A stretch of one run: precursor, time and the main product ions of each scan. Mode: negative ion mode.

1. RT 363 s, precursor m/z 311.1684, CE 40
114.9543 / 0.05
126.9373 / 0.03
134.9166 / 0.03
149.9483 / 0.04
155.9842 / 0.68
156.0199 / 0.04
156.8810 / 0.03
170.0125 / 0.09
172.2140 / 0.04
175.0175 / 0.05
182.9818 / 0.41
183.0098 / 1.00
211.7797 / 0.03
216.7568 / 0.03
220.1181 / 0.03
243.1543 / 0.04
243.9850 / 0.71
245.1371 / 0.03
245.1915 / 0.03
249.7480 / 0.03
251.2331 / 0.03
253.8907 / 0.03
262.1501 / 0.03
273.9550 / 0.03
280.3506 / 0.04
287.8749 / 0.04
300.2033 / 0.05
306.8476 / 0.08

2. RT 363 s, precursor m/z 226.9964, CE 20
104.9071 / 0.41
105.9995 / 0.30
107.9075 / 0.33
117.8500 / 0.27
118.8333 / 0.34
126.1317 / 0.71
129.1641 / 0.17
130.9723 / 0.20
135.9889 / 0.73
136.0537 / 0.17
142.8730 / 0.22
145.0127 / 0.17
146.8987 / 0.17
152.9218 / 0.17
155.8506 / 0.57
167.0520 / 0.54
170.0309 / 0.27
172.8808 / 1.00
176.8622 / 0.23
177.1443 / 0.30
193.9232 / 0.40
194.0587 / 0.34
194.0927 / 0.50
195.7916 / 0.50
201.2534 / 0.23
208.2529 / 0.37
211.8300 / 0.20
223.1089 / 0.27

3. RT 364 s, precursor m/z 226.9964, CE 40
100.1338 / 0.32
100.8588 / 0.48
103.9087 / 0.28
107.9592 / 0.20
116.0557 / 0.32
119.0760 / 0.36
119.0917 / 0.38
120.1369 / 0.56
127.0235 / 1.00
129.0258 / 0.57
129.8287 / 0.73
139.8225 / 0.96
149.8419 / 0.56
157.1859 / 0.44
160.1331 / 0.36
161.8000 / 0.34
161.8447 / 0.92
168.9401 / 0.32
171.0627 / 0.26
188.8633 / 0.68
188.9159 / 0.24
190.1124 / 0.24
204.0249 / 0.24
204.2286 / 0.28
205.1837 / 0.88
207.9660 / 0.32
215.0200 / 0.20
217.8998 / 0.24

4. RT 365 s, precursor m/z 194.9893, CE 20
102.0038 / 0.05
102.9681 / 0.09
111.0443 / 0.02
118.0161 / 0.04
119.0609 / 0.05
128.8324 / 0.03
131.1384 / 0.03
134.0457 / 0.05
135.0025 / 1.00
139.1529 / 0.06
143.9808 / 0.04
145.0672 / 0.04
145.9909 / 0.65
148.9743 / 0.03
151.9217 / 0.08
156.1937 / 0.02
157.8055 / 0.03
161.0099 / 0.04
164.9288 / 0.02
165.8768 / 0.03
166.1993 / 0.03
167.0870 / 0.05
176.0401 / 0.06
178.1267 / 0.09
180.7861 / 0.03
181.9801 / 0.03
183.1357 / 0.02
183.8422 / 0.03

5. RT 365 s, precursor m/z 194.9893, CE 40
112.8541 / 0.15
112.9687 / 0.36
120.1254 / 0.27
121.1450 / 0.40
122.0564 / 0.26
135.8672 / 0.16
137.0816 / 0.21
137.8307 / 0.23
147.9498 / 0.36
147.9752 / 0.37
149.0514 / 0.33
152.1231 / 0.15
152.8057 / 0.27
157.1729 / 0.24
160.1024 / 0.39
161.1952 / 0.21
177.9318 / 0.48
179.0623 / 1.00
180.2022 / 0.24
181.9371 / 0.16
181.9890 / 0.38
183.0792 / 0.30

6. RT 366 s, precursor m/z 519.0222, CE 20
101.0586 / 0.36
156.9868 / 0.20
232.9601 / 0.16
234.9914 / 0.09
249.1501 / 0.18
264.9778 / 0.27
265.0258 / 0.23
283.2246 / 0.20
283.2626 / 0.16
314.9827 / 0.09
321.2775 / 0.31
322.2813 / 1.00
328.9820 / 0.18
333.8116 / 0.26
334.9875 / 0.37
351.0569 / 0.13
375.0218 / 0.28
376.9756 / 0.17
390.3316 / 0.11
390.9798 / 0.14
395.0012 / 0.16
406.1209 / 0.36
418.9926 / 0.15
427.0382 / 0.36
455.1678 / 0.11
457.4065 / 0.30
478.9853 / 0.11
500.3393 / 0.38

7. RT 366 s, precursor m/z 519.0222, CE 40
113.0606 / 0.43
155.0673 / 0.23
159.0655 / 0.36
189.1071 / 0.05
226.9910 / 0.14
244.0079 / 0.23
249.0074 / 0.27
261.0008 / 0.36
264.9880 / 0.17
268.9804 / 0.18
286.9912 / 0.11
290.9808 / 0.29
302.9865 / 0.09
303.2688 / 0.22
304.9988 / 0.13
312.9936 / 0.18
314.9855 / 0.44
315.0084 / 0.25
321.0029 / 0.16
321.2831 / 1.00
326.7712 / 0.07
339.9688 / 0.19
342.9810 / 0.07
346.9860 / 0.22
348.0245 / 0.05
366.9861 / 0.33
392.9687 / 0.23
443.1975 / 0.36

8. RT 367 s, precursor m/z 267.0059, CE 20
108.0233 / 0.09
148.9919 / 0.02
161.8138 / 0.02
171.0012 / 0.28
171.0525 / 0.03
171.9039 / 0.02
176.9916 / 0.19
177.0148 / 0.03
178.9921 / 1.00
179.0559 / 0.05
191.1012 / 0.03
197.9527 / 0.03
209.1720 / 0.03
220.7626 / 0.02
220.8918 / 0.03
240.2840 / 0.02
246.9422 / 0.02
246.9687 / 0.03
248.2168 / 0.04
253.9406 / 0.02
265.1700 / 0.07

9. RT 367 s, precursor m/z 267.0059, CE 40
103.0281 / 0.07
119.8969 / 0.05
122.9232 / 0.11
124.8775 / 0.05
124.9358 / 0.07
128.1152 / 0.40
128.8363 / 0.10
128.9927 / 1.00
129.0385 / 0.04
140.0277 / 0.07
143.0021 / 0.05
147.9371 / 0.17
149.0684 / 0.13
166.8220 / 0.04
175.2154 / 0.05
182.8202 / 0.04
189.9926 / 0.08
203.2608 / 0.05
216.1994 / 0.20
218.0486 / 0.05
218.2438 / 0.05
237.1540 / 0.10
237.8167 / 0.13
241.0283 / 0.09
245.7471 / 0.15
260.0318 / 0.08
260.9861 / 0.05
265.1702 / 0.04

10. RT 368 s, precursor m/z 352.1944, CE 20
101.0928 / 0.04
104.9922 / 0.26
112.0688 / 0.07
114.0649 / 0.22
130.9928 / 0.46
150.0181 / 0.04
163.0013 / 0.20
193.9474 / 0.03
207.1605 / 0.04
209.2122 / 0.13
212.9945 / 0.45
223.0002 / 0.28
229.8711 / 0.33
240.2894 / 0.04
248.9513 / 0.05
248.9894 / 0.11
252.9891 / 0.32
265.1070 / 0.31
272.3346 / 0.09
275.9057 / 0.04
292.7680 / 0.07
293.0008 / 0.14
308.1478 / 0.29
308.2092 / 1.00
308.3676 / 0.06
308.7017 / 0.05
333.0915 / 0.36
340.8146 / 0.06

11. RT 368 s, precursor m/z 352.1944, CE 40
107.9918 / 0.55
125.9912 / 0.05
126.0187 / 0.69
128.1152 / 0.08
136.1349 / 0.06
138.9155 / 0.05
139.8184 / 0.05
146.0354 / 0.09
148.9985 / 0.96
158.1945 / 0.05
161.1378 / 0.05
163.9525 / 0.05
182.1255 / 0.08
182.8864 / 0.07
184.7900 / 0.06
187.8184 / 0.09
188.0528 / 0.07
197.0153 / 1.00
237.0132 / 0.14
260.8858 / 0.22
264.7176 / 0.06
274.8130 / 0.08
308.9907 / 0.81
316.8239 / 0.05
325.6660 / 0.05
328.8044 / 0.07
340.9622 / 0.05
350.0677 / 0.08

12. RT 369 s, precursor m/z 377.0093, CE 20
132.9887 / 0.50
150.1911 / 0.10
165.0000 / 0.57
172.9905 / 0.04
180.9918 / 0.20
184.9996 / 0.48
195.9619 / 0.05
202.9957 / 1.00
203.0376 / 0.43
212.8042 / 0.08
221.1184 / 0.29
221.1864 / 0.05
223.9363 / 0.09
226.9973 / 0.48
227.1267 / 0.56
241.0336 / 0.67
247.1143 / 0.06
255.2340 / 0.42
259.0811 / 0.51
287.9044 / 0.07
296.9775 / 0.11
301.9791 / 0.10
308.7934 / 0.05
310.7883 / 0.07
324.9781 / 0.21
334.2802 / 0.06
340.0256 / 0.05
356.9714 / 0.07

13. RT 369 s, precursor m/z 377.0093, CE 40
108.9445 / 0.03
110.9674 / 0.04
114.9977 / 0.73
115.0305 / 0.04
123.8501 / 0.17
153.0013 / 0.04
168.9447 / 0.04
187.0045 / 0.08
191.0117 / 0.24
202.9875 / 0.60
204.0021 / 0.30
216.0351 / 0.04
226.1310 / 0.05
255.9491 / 0.08
260.8401 / 0.05
261.0311 / 0.07
266.0940 / 0.04
268.9827 / 1.00
276.9844 / 0.07
277.7863 / 0.04
288.7202 / 0.04
288.9909 / 0.05
294.9553 / 0.16
316.6692 / 0.05
352.1384 / 0.08
365.2089 / 0.04
371.8305 / 0.08
373.4341 / 0.24

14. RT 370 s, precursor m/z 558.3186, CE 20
174.9990 / 0.40
180.9913 / 0.30
190.9909 / 0.25
240.9915 / 0.18
254.2184 / 0.27
267.0088 / 0.34
283.2648 / 0.40
285.0089 / 0.21
301.0176 / 0.28
303.2311 / 1.00
304.2325 / 0.64
328.9796 / 0.58
333.2799 / 0.48
337.9966 / 0.20
354.0199 / 0.41
360.2956 / 0.30
363.9954 / 0.23
374.9806 / 0.36
393.9991 / 0.21
394.9942 / 0.21
404.9780 / 0.19
451.0137 / 0.32
474.2822 / 0.26
494.9898 / 0.27
499.0665 / 0.34
508.3499 / 0.27
512.2800 / 0.19
519.0289 / 0.22

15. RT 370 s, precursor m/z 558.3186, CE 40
108.9879 / 1.00
113.0015 / 0.90
141.1164 / 0.13
203.9803 / 0.38
228.1956 / 0.13
228.9860 / 1.00
232.9990 / 0.96
248.9733 / 0.35
258.8566 / 0.52
260.2462 / 0.15
278.9922 / 0.33
280.9793 / 0.14
283.2623 / 0.29
286.9851 / 0.37
294.9964 / 0.75
298.0314 / 0.35
299.0176 / 0.59
304.9923 / 0.26
326.9832 / 0.56
328.0273 / 0.20
352.9768 / 0.19
354.0505 / 0.33
368.9733 / 0.34
371.0324 / 0.83
372.8158 / 0.21
376.9981 / 0.72
394.0121 / 0.81
473.2789 / 0.45

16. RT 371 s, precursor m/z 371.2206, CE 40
123.0601 / 0.07
145.0004 / 0.08
151.0016 / 0.29
156.9892 / 0.87
162.0863 / 0.07
165.1522 / 0.09
173.0564 / 1.00
175.8234 / 0.11
184.0075 / 0.19
188.9063 / 0.20
197.8744 / 0.10
197.9918 / 0.82
216.9866 / 0.86
229.7581 / 0.09
238.2083 / 0.12
238.9924 / 0.42
241.2335 / 0.10
241.2605 / 0.10
257.7563 / 0.38
263.2264 / 0.09
265.0062 / 0.54
267.8759 / 0.07
271.8643 / 0.08
279.1844 / 0.10
338.9878 / 0.10
346.3503 / 0.09
349.6658 / 0.11
359.1021 / 0.10

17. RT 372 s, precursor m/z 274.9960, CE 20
101.8844 / 0.05
103.0211 / 0.05
109.9256 / 0.03
112.1498 / 0.06
118.8561 / 0.06
120.8544 / 0.05
124.0860 / 0.05
142.9900 / 0.17
150.0420 / 0.05
151.0776 / 0.51
155.9548 / 0.09
157.8403 / 0.05
171.0029 / 1.00
182.1442 / 0.04
184.9752 / 0.09
185.8699 / 0.04
187.1491 / 0.04
191.8276 / 0.07
194.2283 / 0.08
206.1210 / 0.04
206.9846 / 0.79
214.9916 / 0.32
219.9187 / 0.08
224.0186 / 0.06
227.7966 / 0.06
229.9109 / 0.08
241.8224 / 0.06
251.8562 / 0.07

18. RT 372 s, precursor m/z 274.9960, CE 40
107.9518 / 0.05
119.0457 / 0.06
127.9261 / 0.06
130.8845 / 0.04
140.9975 / 1.00
143.0116 / 0.82
151.1598 / 0.11
155.8984 / 0.05
167.8303 / 0.10
174.0484 / 0.08
184.0920 / 0.11
190.0453 / 0.09
191.2406 / 0.06
200.1079 / 0.16
200.9774 / 0.06
205.0791 / 0.09
219.0458 / 0.06
220.0091 / 0.12
220.9021 / 0.06
235.9012 / 0.08
243.2247 / 0.05
243.8541 / 0.06
253.1212 / 0.06
258.0290 / 0.06
259.1172 / 0.05
260.1443 / 0.13
266.9510 / 0.05
270.0558 / 0.06

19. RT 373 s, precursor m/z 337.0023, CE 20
106.0746 / 0.04
116.9946 / 0.83
117.0174 / 0.13
126.9983 / 0.74
127.1215 / 0.04
132.8489 / 0.03
142.9104 / 0.05
147.0054 / 1.00
148.9879 / 0.62
166.1859 / 0.03
186.1639 / 0.03
193.0046 / 0.41
198.1680 / 0.08
209.1172 / 0.03
210.9710 / 0.03
212.2454 / 0.06
213.0094 / 0.42
218.0795 / 0.04
219.2568 / 0.05
223.1244 / 0.05
229.2262 / 0.03
240.7693 / 0.05
241.9414 / 0.04
243.0035 / 0.26
271.9122 / 0.03
280.0799 / 0.04
303.8040 / 0.08
332.4077 / 0.04

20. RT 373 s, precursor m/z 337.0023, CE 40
109.8459 / 0.05
113.9911 / 0.11
132.9856 / 0.46
134.8723 / 0.58
140.9934 / 0.52
141.8645 / 0.10
146.9029 / 0.05
152.9962 / 1.00
153.0225 / 0.08
158.9475 / 0.10
159.0746 / 0.07
163.0545 / 0.08
163.8593 / 0.19
167.8754 / 0.20
168.2134 / 0.21
173.1872 / 0.05
182.9866 / 0.91
191.8132 / 0.07
207.8316 / 0.07
266.7239 / 0.11
283.8601 / 0.10
291.3302 / 0.08
297.3425 / 0.08
298.2483 / 0.41
305.9834 / 0.06
316.7620 / 0.14
323.1425 / 0.13
332.3124 / 0.06

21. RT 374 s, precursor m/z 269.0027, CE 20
109.0076 / 0.04
114.1208 / 0.04
116.9965 / 1.00
117.0323 / 0.04
128.8640 / 0.07
150.0803 / 0.03
152.9600 / 0.05
154.9924 / 0.21
161.8005 / 0.06
167.1071 / 0.45
167.1240 / 0.13
170.8434 / 0.07
178.2300 / 0.04
185.9838 / 0.28
191.0676 / 0.04
191.1005 / 0.05
207.1764 / 0.63
207.2102 / 0.05
209.0008 / 0.66
217.1153 / 0.04
217.9408 / 0.04
228.9895 / 0.76
229.1501 / 0.05
233.8285 / 0.03
244.8160 / 0.04
248.7484 / 0.04
250.0991 / 0.04
255.9056 / 0.09

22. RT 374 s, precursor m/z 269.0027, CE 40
104.0009 / 0.11
116.9890 / 0.33
124.1443 / 0.05
128.8482 / 0.05
131.0907 / 0.04
139.9870 / 0.03
140.1228 / 0.05
148.0894 / 0.03
152.9959 / 0.89
154.1819 / 0.06
157.8710 / 0.06
164.0007 / 0.05
164.8753 / 0.07
164.9189 / 0.05
166.8993 / 0.03
167.8844 / 0.04
172.0498 / 0.03
178.7986 / 0.05
188.1139 / 0.05
206.8104 / 0.03
219.9214 / 0.05
228.8683 / 0.06
228.9849 / 1.00
229.0786 / 0.05
260.9779 / 0.06
262.7866 / 0.10
264.8421 / 0.07
265.7623 / 0.14

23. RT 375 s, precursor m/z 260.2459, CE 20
100.0346 / 0.16
102.0424 / 0.92
104.0470 / 0.21
113.9797 / 0.16
131.8572 / 0.39
143.9597 / 0.21
151.9817 / 0.28
155.1439 / 0.56
159.1009 / 0.37
163.9213 / 0.21
169.0124 / 0.30
170.8298 / 0.21
176.1743 / 0.93
181.0013 / 0.36
188.8155 / 0.88
189.1692 / 0.53
190.1412 / 0.23
191.9769 / 0.19
200.1944 / 0.25
201.2280 / 1.00
202.8300 / 0.21
206.9954 / 0.44
213.0871 / 0.23
214.9282 / 0.19
230.0912 / 0.27
233.8498 / 0.21
238.8311 / 0.19
251.2826 / 0.91

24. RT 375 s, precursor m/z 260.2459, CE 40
103.8725 / 0.06
107.9303 / 0.06
109.0058 / 0.05
113.1128 / 0.06
116.9972 / 1.00
117.0362 / 0.06
123.9817 / 0.04
128.9587 / 0.12
136.9067 / 0.05
138.8253 / 0.12
154.8496 / 0.05
155.1526 / 0.06
160.8202 / 0.09
162.8671 / 0.08
169.0893 / 0.06
171.0934 / 0.21
173.1826 / 0.09
174.2181 / 0.04
177.7835 / 0.09
192.0058 / 0.05
197.2196 / 0.08
230.1113 / 0.05
234.8397 / 0.15
235.9813 / 0.08
242.0387 / 0.12
244.8324 / 0.14
249.9727 / 0.06
255.1831 / 0.20

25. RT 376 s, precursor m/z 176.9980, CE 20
105.9072 / 0.26
106.1212 / 0.76
107.8473 / 0.28
109.8969 / 0.48
110.9710 / 0.52
117.8764 / 0.57
122.0613 / 0.36
125.9912 / 1.00
144.1263 / 0.24
163.0316 / 0.28
173.1780 / 0.28

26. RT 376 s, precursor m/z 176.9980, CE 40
105.0786 / 1.00
107.0796 / 0.30
107.9231 / 0.54
121.9231 / 0.25
131.8290 / 0.44
133.0848 / 0.26
143.0184 / 0.84
148.8562 / 0.94
152.8815 / 0.25
158.1278 / 0.37
165.1432 / 0.56
170.8752 / 0.34
171.7899 / 0.34

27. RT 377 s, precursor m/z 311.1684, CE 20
138.0849 / 0.06
142.9935 / 0.03
151.0701 / 0.04
171.0025 / 0.04
183.0087 / 0.71
184.9421 / 0.05
196.0252 / 0.04
196.0462 / 0.04
200.9724 / 0.04
202.8893 / 0.03
207.2306 / 0.03
209.0081 / 0.31
215.0659 / 0.05
227.9436 / 0.08
231.0210 / 0.11
232.0509 / 0.05
236.1843 / 0.04
242.9807 / 0.68
244.1637 / 0.04
246.0415 / 0.06
251.8230 / 0.04
263.2708 / 0.04
267.2680 / 0.25
273.0506 / 0.12
277.9109 / 0.04
291.0750 / 0.04
298.9213 / 0.05
311.1669 / 1.00

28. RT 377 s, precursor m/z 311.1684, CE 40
105.0275 / 0.24
148.9283 / 0.03
180.0522 / 0.09
183.0099 / 1.00
183.0510 / 0.03
197.0249 / 0.21
294.3286 / 0.04

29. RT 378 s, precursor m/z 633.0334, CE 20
140.0078 / 0.18
144.0228 / 0.13
173.0415 / 0.16
175.0235 / 0.15
246.0259 / 0.11
252.0055 / 0.10
253.2166 / 0.62
303.0048 / 0.17
303.2339 / 1.00
309.2772 / 0.11
313.0062 / 0.10
318.9889 / 0.13
326.9796 / 0.16
329.2515 / 0.30
337.0258 / 0.12
345.0192 / 0.13
379.0036 / 0.11
417.0102 / 0.09
431.3475 / 0.12
437.4969 / 0.10
447.9879 / 0.09
449.1208 / 0.17
466.9956 / 0.16
467.0759 / 0.09
470.0266 / 0.10
501.1797 / 0.16
542.3673 / 0.10
606.0185 / 0.12

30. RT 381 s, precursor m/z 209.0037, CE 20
103.8981 / 0.06
111.1323 / 0.06
111.9768 / 0.06
121.8815 / 0.52
125.0369 / 0.08
125.8741 / 0.05
132.9731 / 0.07
137.9787 / 0.07
140.9937 / 0.39
153.1755 / 0.07
156.0758 / 0.07
164.1306 / 0.07
167.1464 / 0.08
178.1730 / 0.05
186.1734 / 0.08
188.1616 / 0.09
188.9254 / 0.05
188.9970 / 1.00
191.2233 / 0.05
197.8842 / 0.09
202.0777 / 0.07

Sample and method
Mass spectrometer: Agilent 6560 Ion Mobility
Run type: pooled QC
Method: negative mode, DDA, reversed phase lipidomics
This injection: material: Kidney; chromatography: Reversed phase; Thermo Hypersil GOLD aQ (100 x 2.1mm,1.9um)
Study: Hypertonic stress promotes intracellular lipid accumulation via glutamine anaplerosis
Accession: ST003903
